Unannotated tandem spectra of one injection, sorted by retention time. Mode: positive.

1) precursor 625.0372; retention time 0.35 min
<mz_values>622.0287 623.0320 540.0054 477.9893 558.0170</mz_values>
<intensity_values>100 19 12 5 4</intensity_values>

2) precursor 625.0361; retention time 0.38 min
<mz_values>622.0288 623.0317 540.0056 477.9891 558.0156</mz_values>
<intensity_values>100 18 11 5 4</intensity_values>

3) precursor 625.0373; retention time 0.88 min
<mz_values>622.0287 623.0319 540.0057 477.9883 558.0168</mz_values>
<intensity_values>100 19 12 5 4</intensity_values>

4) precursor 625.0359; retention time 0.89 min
<mz_values>622.0287 623.0319 540.0057 477.9892 558.0161</mz_values>
<intensity_values>100 19 13 5 4</intensity_values>

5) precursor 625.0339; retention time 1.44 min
<mz_values>622.0287 623.0317 540.0058 477.9885 558.0164</mz_values>
<intensity_values>100 19 12 5 4</intensity_values>

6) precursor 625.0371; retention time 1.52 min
<mz_values>622.0287 623.0313 540.0062 477.9893 558.0165</mz_values>
<intensity_values>100 18 12 4 4</intensity_values>

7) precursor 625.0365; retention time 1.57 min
<mz_values>622.0284 623.0318 540.0060 477.9879 558.0165</mz_values>
<intensity_values>100 18 11 4 4</intensity_values>

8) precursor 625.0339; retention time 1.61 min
<mz_values>622.0284 623.0311 540.0057 477.9886 558.0158</mz_values>
<intensity_values>100 20 11 4 4</intensity_values>

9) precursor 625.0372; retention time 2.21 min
<mz_values>622.0291 623.0320 540.0059 477.9890 558.0170</mz_values>
<intensity_values>100 18 12 4 4</intensity_values>

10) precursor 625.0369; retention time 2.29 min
<mz_values>622.0287 623.0314 540.0056 477.9883 558.0158</mz_values>
<intensity_values>100 18 12 4 3</intensity_values>

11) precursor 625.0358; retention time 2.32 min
<mz_values>622.0287 623.0317 540.0059 477.9885 558.0158</mz_values>
<intensity_values>100 18 12 4 4</intensity_values>

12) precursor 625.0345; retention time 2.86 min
<mz_values>622.0288 623.0316 540.0059 477.9886 558.0162</mz_values>
<intensity_values>100 19 12 4 4</intensity_values>

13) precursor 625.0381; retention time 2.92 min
<mz_values>622.0287 623.0317 540.0059 477.9892 558.0159</mz_values>
<intensity_values>100 18 12 4 4</intensity_values>

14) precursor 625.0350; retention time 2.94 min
<mz_values>622.0285 623.0317 540.0066 477.9885 558.0157</mz_values>
<intensity_values>100 19 12 4 4</intensity_values>

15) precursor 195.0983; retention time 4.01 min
<mz_values>135.0424 107.0472 108.0507 154.9980</mz_values>
<intensity_values>100 47 11 5</intensity_values>

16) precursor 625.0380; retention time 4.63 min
<mz_values>622.0288 623.0320 540.0056 477.9883 558.0167</mz_values>
<intensity_values>100 18 11 5 4</intensity_values>

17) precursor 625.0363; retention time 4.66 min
<mz_values>622.0286 623.0311 540.0052 477.9884 558.0156</mz_values>
<intensity_values>100 19 12 5 5</intensity_values>

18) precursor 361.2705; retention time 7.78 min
<mz_values>361.2700 137.0551 305.1353 123.0788 123.1137 125.0939 121.1000 121.0672 169.0864</mz_values>
<intensity_values>100 8 8 7 6 6 6 6 5</intensity_values>

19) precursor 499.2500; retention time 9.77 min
<mz_values>123.0399 237.1088 181.0829 179.0667 223.0921 193.0810 209.0746 121.0610 251.1191 295.1480 123.0788 197.0788 137.0556 235.1306 253.1007 179.1045 309.1670 195.0980 267.1197 307.1493 351.1763 255.1202 295.1103 164.0766 153.0524 251.0884 183.0607 177.0880 499.2522 293.1370 211.0928 109.1002 269.1378 283.1114 137.0953 113.0592</mz_values>
<intensity_values>100 75 47 36 31 31 29 29 24 23 23 22 21 20 19 18 18 17 15 14 14 13 13 13 13 13 12 12 11 11 11 11 10 10 10 10</intensity_values>

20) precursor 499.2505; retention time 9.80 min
<mz_values>123.0401 237.1077 181.0820 137.0556 251.1244 209.0765 223.0916 253.1016 197.0785 195.0949 179.0657 193.0811 295.1511 235.1289 109.1001 311.1519 309.1664 283.1152 123.0791 253.1399 497.2736 163.0699 121.0588 277.1400 165.0497 177.0860 179.1017 164.0799 499.2485 165.0892 183.0617 271.1159 141.0889 309.1278 169.0854 163.1142</mz_values>
<intensity_values>100 56 49 45 42 40 35 31 28 27 26 26 24 24 23 23 22 21 20 20 19 19 17 17 16 16 16 15 14 13 12 12 11 11 11 11</intensity_values>

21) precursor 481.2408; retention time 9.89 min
<mz_values>479.2809 123.0400 237.1083 225.1225 137.0560 209.0751 295.1505 193.0818 351.1792 279.1182 224.1173 422.2118 179.0649 223.0918 295.1120 197.0768 195.1007 179.1035 277.1387 309.1654 251.1243 177.0870 293.1289 181.0844 265.1042 123.0780 251.0876 309.1295 97.0628 226.1309 235.1304 374.2236 93.0683 121.0600 303.1478 267.1170</mz_values>
<intensity_values>100 48 47 37 32 29 25 24 24 24 23 23 21 19 19 18 18 18 17 17 16 16 16 15 15 15 14 13 13 13 13 13 12 12 12 12</intensity_values>

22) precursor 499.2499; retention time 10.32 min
<mz_values>123.0408 237.1072 137.0562 181.0833 267.1184 251.1239 195.0979 209.0773 223.0928 295.1535 121.0610 235.1290 253.1028 197.0811 179.0660 177.0884 179.1049 193.0846 499.2532 123.0778 165.0887 238.1154 293.1334 309.1667 255.1181 139.0709 281.1334 497.2742 165.0517 277.1400 109.1000 183.0627 235.0876 251.0899 253.1388 309.1307</mz_values>
<intensity_values>100 82 54 54 50 46 42 42 35 35 33 31 31 31 29 29 25 25 21 20 20 20 20 18 18 17 17 17 17 17 17 16 15 15 15 15</intensity_values>

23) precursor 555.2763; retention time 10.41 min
<mz_values>123.0404 237.1078 295.1138 193.0823 311.1462 209.0775 223.0943 195.0966 181.0833 293.1343 137.0563 179.0673 179.1022 253.1033 295.1498 177.0880 197.0768 553.2658 267.1177 251.1203 309.1660 251.0893 221.1143 121.0596 307.1496 183.0616 211.0916 327.1403 163.0697 111.0782 249.1069 235.1251 123.0797 351.1792 283.1104 269.1357</mz_values>
<intensity_values>100 90 73 65 64 61 59 59 56 51 51 48 46 46 45 41 40 40 37 36 36 36 36 33 32 30 29 27 27 27 26 26 24 24 24 23</intensity_values>

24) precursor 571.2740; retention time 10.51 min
<mz_values>123.0402 137.0561 181.0817 237.1063 209.0767 195.0975 197.0762 311.1447 253.1040 329.1562 223.0939 177.0865 179.0676 295.1509 123.0807 325.1640 293.1345 235.1295 251.1241 295.1122 193.0817 327.1387 283.1158 323.1476 211.0908 239.0860 221.1135 309.1263 297.1289 267.1199 253.1385 269.1332 139.0734 341.1556 153.0514 571.2768</mz_values>
<intensity_values>100 60 51 50 46 42 39 34 33 32 31 30 29 29 28 26 26 26 26 26 23 22 22 21 20 20 19 19 19 18 18 18 17 17 17 17</intensity_values>

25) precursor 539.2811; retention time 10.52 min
<mz_values>282.2788 123.0398 209.0764 193.0821 237.1088 295.1144 283.2816 299.3035 267.1164 295.1495 281.2949 181.0825 279.1203 221.1134 197.0774 223.0927 163.0728 537.2639 137.0559 293.1328 195.0976 97.0629 251.1259 123.0781 539.2820 177.0863 309.1307 281.1330 323.1417 365.1634 249.1054 235.1298 351.1763 253.1012 293.1711 235.0919</mz_values>
<intensity_values>100 43 38 34 33 32 31 28 25 23 22 21 21 19 19 19 18 17 17 16 16 16 16 15 15 15 14 14 14 13 13 12 12 12 11 11</intensity_values>

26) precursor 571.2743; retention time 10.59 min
<mz_values>123.0396 237.1076 209.0778 181.0834 311.1460 137.0554 197.0772 195.0974 251.1237 267.1174 329.1562 255.1181 179.0677 223.0932 235.1308 283.1113 253.1045 177.0891 193.0811 211.0938 297.1292 281.1347 309.1315 327.1364 279.1200 569.2992 221.1135 123.0794 295.1528 325.1593 251.0920 121.0614 323.1445 293.1347 569.2619 165.0523</mz_values>
<intensity_values>100 63 61 60 57 54 52 50 40 37 37 36 35 30 29 29 28 28 27 27 25 25 25 24 24 23 23 22 22 22 21 20 19 19 18 17</intensity_values>

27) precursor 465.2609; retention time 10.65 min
<mz_values>465.2633 210.1011 211.1068 408.1927 254.1516 237.1087 212.1149 407.1903 123.0406 303.1494 123.0795 409.1998 181.0827 193.0822 177.0877 251.1224 277.1396 195.0991 463.2585 295.1450 463.3003 198.0888 95.0838 107.0833 209.0762 191.0667 179.1038 235.1290 137.0947 179.0688 124.0836 393.1815 205.0847 106.0626 97.0634 101.0580</mz_values>
<intensity_values>100 34 23 18 18 17 16 14 13 13 12 10 10 9 9 9 8 8 8 8 8 7 7 7 7 7 7 7 6 6 6 6 6 6 6 6</intensity_values>

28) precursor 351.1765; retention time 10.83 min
<mz_values>293.1352 235.0933 351.1748 349.1916 123.0779 237.1079 123.0399 209.0766 137.0941 179.0667 294.1363 137.0556 265.1387 291.1176 181.0819 179.1051 236.0973 291.1533 119.0843 249.1065 121.1024 124.0857 193.0831 235.1296 161.0925 295.1530 275.1246 123.1149 185.1302 163.0715 223.0954 277.1425 95.0840 165.0859 79.0550 133.1029</mz_values>
<intensity_values>100 66 53 42 31 28 26 23 22 22 21 20 18 17 17 16 16 16 15 15 14 13 13 12 11 11 10 10 10 10 9 9 9 9 9 9</intensity_values>

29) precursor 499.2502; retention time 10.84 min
<mz_values>123.0405 237.1071 179.0662 209.0769 295.1503 123.0793 193.0828 195.0986 181.0814 177.0888 223.0928 137.0559 235.1288 165.0511 179.1044 277.1409 497.2719 251.1228 121.0621 124.0855 497.2351 311.1448 197.0780 137.0938 125.0204 267.1178 139.0735 499.2457 121.0980 163.0711 253.1408 109.0994 253.1039 99.0427 111.0451 238.1099</mz_values>
<intensity_values>100 83 47 40 39 36 35 35 30 30 26 26 25 25 24 22 22 22 21 21 19 19 19 19 18 17 17 17 17 16 16 16 16 15 15 15</intensity_values>

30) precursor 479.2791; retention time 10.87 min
<mz_values>479.2805 225.1236 224.1181 422.2091 181.0862 123.0398 237.1072 91.0530 421.2037 198.0893 123.0793 193.0826 254.1526 226.1299 303.1472 179.0670 137.0937 113.0591 277.1393 106.0664 423.2084 209.0758 374.2229 137.0553 134.0694 477.2704 179.1043 210.1051 109.0643 316.1442 307.1489 279.1181 119.0611 180.0795 251.1231 477.3145</mz_values>
<intensity_values>100 36 29 19 14 13 11 11 11 11 10 10 10 9 9 8 8 7 7 7 7 7 6 6 6 6 6 6 5 5 5 5 5 5 5 5</intensity_values>

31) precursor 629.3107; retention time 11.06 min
<mz_values>123.0402 237.1066 329.1573 311.1463 209.0764 197.0757 323.1428 137.0556 295.1488 195.0958 325.1616 181.0811 341.1566 193.0794 283.1144 327.1405 221.1163 179.0657 267.1159 123.0791 309.1281 223.0931 627.5302 253.1031 330.1602 324.1506 369.1848 211.0924 293.1361 109.0984 307.1531 357.1508 99.0434 210.0818 385.1830 217.1042</mz_values>
<intensity_values>100 71 65 56 53 50 50 43 41 40 39 35 34 31 29 28 27 25 25 24 24 22 22 21 21 20 20 20 19 18 18 18 18 18 18 18</intensity_values>

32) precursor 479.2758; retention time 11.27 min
<mz_values>479.2827 123.0403 224.1176 123.0787 237.1070 225.1237 137.0947 181.0852 209.0759 169.0845 197.0766 113.0592 179.0682 177.0876 101.0579 207.0968 251.1241 295.1526 223.0949 95.0865 254.1527 422.2036 210.1006 477.3256 293.1303 421.2075 263.1224 97.0620 135.0779 351.1775 477.2104 477.3540 291.1187 163.0717 265.1039 111.0788</mz_values>
<intensity_values>100 45 34 30 22 20 19 17 16 15 14 14 14 14 13 13 13 13 13 12 12 12 12 12 11 11 11 11 11 10 10 10 10 10 10 10</intensity_values>

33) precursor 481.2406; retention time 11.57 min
<mz_values>479.2757 237.1077 123.0408 179.0664 123.0788 193.0828 251.1264 295.1533 121.0602 124.0851 181.0846 209.0789 137.0561 224.1169 225.1230 121.0988 235.1273 223.0928 293.1365 481.2361 99.0430 195.0972 197.0790 109.0998 307.1525 109.0639 226.1310 153.0876 479.2224 309.1668 277.1404 163.0706 221.1150 137.0941 177.0853 279.1185</mz_values>
<intensity_values>100 67 48 43 34 28 28 28 27 27 26 26 25 23 22 21 21 21 21 20 20 19 19 18 18 17 17 16 16 16 15 15 15 15 14 14</intensity_values>

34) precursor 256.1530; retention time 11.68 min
<mz_values>137.0947 109.0998 95.0837 139.0738 123.0793 179.1048 97.0636 138.0970 122.0677 91.0528 111.0793 99.0422 93.0690 197.1177 121.1011 105.0690 153.0894 139.1112 256.1523 159.1152 96.0890 161.1295 201.0890 150.0972 119.0834 180.1067 81.0684 98.0592 151.0756 191.1044 107.0833 113.0536 137.0563 100.0749 135.0780 125.0913</mz_values>
<intensity_values>100 22 20 20 19 17 15 13 11 10 10 9 9 6 6 5 5 5 5 5 5 5 5 5 5 4 4 4 4 4 4 4 4 4 3 3</intensity_values>

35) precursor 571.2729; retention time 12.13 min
<mz_values>123.0405 209.0779 237.1085 195.0985 197.0775 137.0556 329.1545 295.1509 181.0824 251.1258 311.1467 193.0811 253.1005 295.1153 179.0667 323.1467 325.1615 223.0915 123.0771 309.1657 255.1165 235.1270 269.1339 251.0883 177.0878 307.1508 267.1210 297.1284 121.0599 225.0722 279.1234 265.1055 327.1377 309.1277 211.0928 179.1003</mz_values>
<intensity_values>100 85 85 60 59 59 54 49 45 40 36 35 32 30 30 29 26 25 23 23 23 22 22 22 21 21 20 20 20 19 19 18 18 18 17 17</intensity_values>

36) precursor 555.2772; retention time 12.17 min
<mz_values>123.0396 237.1089 295.1147 251.1227 197.0768 137.0553 181.0809 209.0774 311.1446 267.1197 295.1519 553.2736 193.0802 179.0676 307.1531 195.0966 223.0926 253.1025 255.1192 293.1332 209.1129 179.1023 207.0965 235.1310 279.1179 555.2816 277.1378 281.1362 309.1641 123.0810 177.0890 121.0612 279.1549 323.1446 313.1609 163.0708</mz_values>
<intensity_values>100 93 49 46 44 44 43 43 39 38 38 37 37 36 34 34 33 27 26 25 24 22 22 22 21 21 21 20 19 19 19 19 18 18 18 18</intensity_values>

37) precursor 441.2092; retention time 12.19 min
<mz_values>123.0403 237.1088 209.0775 193.0812 137.0555 179.0664 295.1501 235.1299 223.0941 195.0970 197.0770 181.0809 251.1248 255.1180 439.2316 251.0902 177.0858 179.1038 221.1127 121.0613 253.1025 165.0530 125.0196 123.0790 163.0710 283.1134 281.1397 183.0606 207.0990 311.1438 441.2039 164.0774 219.0992 253.1377 267.1189 235.0913</mz_values>
<intensity_values>100 77 61 43 43 40 39 37 33 31 29 29 28 25 24 23 22 22 20 19 19 19 18 17 16 16 15 15 15 13 13 13 13 12 12 10</intensity_values>

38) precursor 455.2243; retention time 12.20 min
<mz_values>123.0402 209.0775 267.1176 237.1075 193.0821 197.0767 165.0503 223.0919 181.0824 295.1476 211.0927 137.0557 235.1295 121.0613 453.2118 179.0661 253.1061 251.0844 239.0856 205.0847 455.2275 195.0994 177.0873 125.0197 194.0853 221.1147 138.0616 207.0968 323.1478 281.1354 183.0623 251.1232 253.1411 325.1629 309.1647 123.1145</mz_values>
<intensity_values>100 61 44 43 37 35 33 33 30 30 30 28 28 27 26 24 23 21 19 19 19 19 18 17 16 16 15 14 14 14 13 12 12 11 11 11</intensity_values>

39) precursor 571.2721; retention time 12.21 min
<mz_values>123.0395 237.1076 329.1562 197.0764 311.1470 181.0811 209.0767 295.1496 267.1180 295.1161 137.0564 253.1044 195.0957 179.0670 255.1183 325.1581 121.0614 323.1461 223.0903 163.0724 193.0815 269.1391 221.1170 327.1408 265.1013 251.1243 211.0915 297.1270 177.0846 571.2734 165.0530 283.1148 569.2913 138.0613 181.0474 381.1950</mz_values>
<intensity_values>100 72 65 64 59 50 46 41 41 32 32 32 31 31 30 28 27 27 26 26 23 23 22 22 22 21 20 20 20 18 17 17 16 16 16 16</intensity_values>

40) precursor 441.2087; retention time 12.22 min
<mz_values>123.0408 237.1092 209.0771 181.0818 193.0820 223.0911 197.0772 179.0660 121.0608 235.1301 251.1241 195.0976 295.1494 439.2320 137.0552 311.1433 267.1177 253.1062 255.1188 165.0508 283.1141 293.1351 163.0730 309.1281 251.0883 177.0878 381.1829 97.0636 205.0813 219.0956 211.0952 191.0638 221.0763 238.1107 441.2109 125.0201</mz_values>
<intensity_values>100 64 58 43 39 36 32 32 30 29 27 26 25 25 24 24 24 21 20 20 19 19 18 15 15 14 13 13 12 12 11 10 10 10 9 9</intensity_values>

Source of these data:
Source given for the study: food metagenome
Instrument: maXis
Sample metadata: method: C18 reverse phase UHPLC, ESI positive, Bruker maXis impact HD
Study: GFOP - Food - Beverage - Data set 1
Tags: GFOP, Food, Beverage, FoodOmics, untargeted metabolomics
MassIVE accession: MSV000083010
